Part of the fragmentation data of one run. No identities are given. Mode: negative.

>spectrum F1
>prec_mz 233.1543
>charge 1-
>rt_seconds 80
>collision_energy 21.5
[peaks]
103.093 [2]
155.980 [2]
206.263 [2]
222.833 [2]
233.154 [100]
//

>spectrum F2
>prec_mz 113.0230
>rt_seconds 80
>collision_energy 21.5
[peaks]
68.994 [100]
//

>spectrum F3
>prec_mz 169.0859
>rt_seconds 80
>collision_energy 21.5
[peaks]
124.168 [6]
125.096 [100]
134.894 [12]
169.086 [43]
//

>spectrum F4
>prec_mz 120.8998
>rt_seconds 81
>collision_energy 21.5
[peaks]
63.246 [10]
65.651 [11]
69.291 [10]
69.548 [9]
69.589 [100]
69.594 [72]
97.265 [13]
103.896 [11]
//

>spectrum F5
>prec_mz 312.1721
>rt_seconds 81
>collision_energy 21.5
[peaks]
52.041 [2]
171.101 [7]
172.105 [9]
202.116 [3]
294.216 [6]
312.172 [100]
//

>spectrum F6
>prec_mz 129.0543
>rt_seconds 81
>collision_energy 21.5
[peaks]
50.982 [3]
53.030 [3]
69.062 [100]
71.103 [3]
99.924 [6]
129.055 [6]
//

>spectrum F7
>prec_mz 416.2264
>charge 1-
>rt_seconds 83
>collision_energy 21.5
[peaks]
53.012 [7]
68.994 [10]
99.924 [12]
102.054 [7]
112.984 [100]
199.850 [10]
//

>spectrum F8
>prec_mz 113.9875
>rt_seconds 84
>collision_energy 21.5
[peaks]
68.994 [100]
69.998 [91]
97.930 [30]
113.988 [17]
//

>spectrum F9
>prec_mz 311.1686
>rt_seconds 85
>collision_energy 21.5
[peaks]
107.036 [1]
139.111 [3]
155.107 [1]
171.102 [23]
183.102 [1]
185.117 [1]
200.980 [1]
201.112 [5]
275.201 [3]
293.213 [8]
311.168 [100]
//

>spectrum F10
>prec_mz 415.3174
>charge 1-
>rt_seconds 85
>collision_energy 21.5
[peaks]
74.094 [21]
93.116 [21]
99.924 [25]
102.054 [100]
112.984 [42]
232.929 [24]
265.148 [37]
266.151 [45]
369.312 [25]
403.302 [26]
//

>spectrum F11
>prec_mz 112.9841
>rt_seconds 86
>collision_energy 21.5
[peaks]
68.994 [100]
112.984 [10]
//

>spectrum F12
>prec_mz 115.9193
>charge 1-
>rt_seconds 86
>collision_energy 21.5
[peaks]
99.924 [9]
115.919 [100]
//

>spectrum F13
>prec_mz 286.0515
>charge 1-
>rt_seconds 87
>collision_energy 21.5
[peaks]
92.961 [8]
99.924 [16]
115.919 [55]
116.927 [23]
212.265 [9]
242.062 [24]
257.049 [9]
260.072 [100]
286.050 [14]
//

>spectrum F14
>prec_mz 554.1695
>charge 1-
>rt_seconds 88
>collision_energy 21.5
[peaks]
100.932 [13]
115.919 [28]
158.974 [100]
207.753 [3]
247.824 [3]
//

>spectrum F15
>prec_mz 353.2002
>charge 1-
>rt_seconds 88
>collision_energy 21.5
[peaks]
65.236 [2]
70.236 [13]
70.240 [4]
74.593 [2]
140.685 [2]
151.631 [2]
278.194 [2]
290.013 [2]
353.200 [100]
//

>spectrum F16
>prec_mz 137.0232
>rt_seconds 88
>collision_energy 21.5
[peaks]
67.030 [6]
93.033 [13]
93.044 [10]
137.023 [100]
//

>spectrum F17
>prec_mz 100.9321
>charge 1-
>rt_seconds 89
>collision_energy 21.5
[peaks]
99.924 [41]
100.924 [65]
100.932 [100]
100.960 [1]
100.967 [1]
//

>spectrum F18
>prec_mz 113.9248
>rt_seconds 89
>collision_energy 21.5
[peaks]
68.994 [28]
69.998 [25]
97.930 [11]
113.925 [100]
//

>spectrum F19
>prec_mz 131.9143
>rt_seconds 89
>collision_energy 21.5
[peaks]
69.073 [30]
69.077 [5]
99.924 [20]
100.932 [6]
115.919 [100]
//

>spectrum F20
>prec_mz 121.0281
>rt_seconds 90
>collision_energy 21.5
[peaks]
60.743 [2]
66.619 [2]
70.465 [5]
70.469 [11]
117.554 [2]
121.028 [100]
//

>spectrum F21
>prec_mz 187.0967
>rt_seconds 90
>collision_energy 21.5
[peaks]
59.012 [5]
97.930 [9]
98.938 [11]
99.925 [18]
113.925 [29]
115.919 [6]
125.095 [37]
142.898 [7]
158.893 [7]
159.893 [11]
187.097 [100]
//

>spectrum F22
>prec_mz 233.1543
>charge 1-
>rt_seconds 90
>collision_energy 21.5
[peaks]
71.222 [4]
156.840 [1]
182.135 [1]
233.154 [100]
//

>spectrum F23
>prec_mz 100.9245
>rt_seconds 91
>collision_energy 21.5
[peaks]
83.929 [1]
100.924 [100]
//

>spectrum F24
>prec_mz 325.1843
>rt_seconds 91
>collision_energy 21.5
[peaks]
61.924 [2]
66.025 [2]
127.091 [2]
171.100 [3]
175.864 [3]
181.802 [3]
231.924 [3]
259.075 [3]
325.184 [100]
//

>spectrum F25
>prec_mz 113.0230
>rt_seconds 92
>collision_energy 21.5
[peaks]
68.994 [100]
//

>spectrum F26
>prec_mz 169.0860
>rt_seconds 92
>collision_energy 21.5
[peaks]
61.037 [7]
125.096 [100]
134.893 [11]
169.086 [27]
//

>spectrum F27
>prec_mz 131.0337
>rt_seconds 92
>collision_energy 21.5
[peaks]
85.065 [7]
87.044 [21]
89.974 [7]
99.924 [96]
113.925 [100]
131.034 [13]
//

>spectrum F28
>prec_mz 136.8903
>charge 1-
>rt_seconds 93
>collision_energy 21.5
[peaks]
50.981 [2]
93.033 [6]
93.045 [3]
136.890 [100]
//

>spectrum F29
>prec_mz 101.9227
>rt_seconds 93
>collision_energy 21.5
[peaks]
99.924 [100]
101.923 [39]
//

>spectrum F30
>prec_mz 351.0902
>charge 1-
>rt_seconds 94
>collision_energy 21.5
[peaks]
65.064 [5]
70.907 [29]
99.924 [31]
102.895 [5]
131.914 [100]
279.981 [5]
351.089 [7]
//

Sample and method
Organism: Solanum lycopersicum
Mass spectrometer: Thermo Q Exactive Plus Orbitrap
Study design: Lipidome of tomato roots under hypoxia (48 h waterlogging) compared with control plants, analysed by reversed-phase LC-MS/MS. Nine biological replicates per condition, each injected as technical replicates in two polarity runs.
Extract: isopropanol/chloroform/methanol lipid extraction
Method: C30 reversed phase, negative mode
Material: roots
Strain: Moneymaker
Treatment: control (no waterlogging)
Study: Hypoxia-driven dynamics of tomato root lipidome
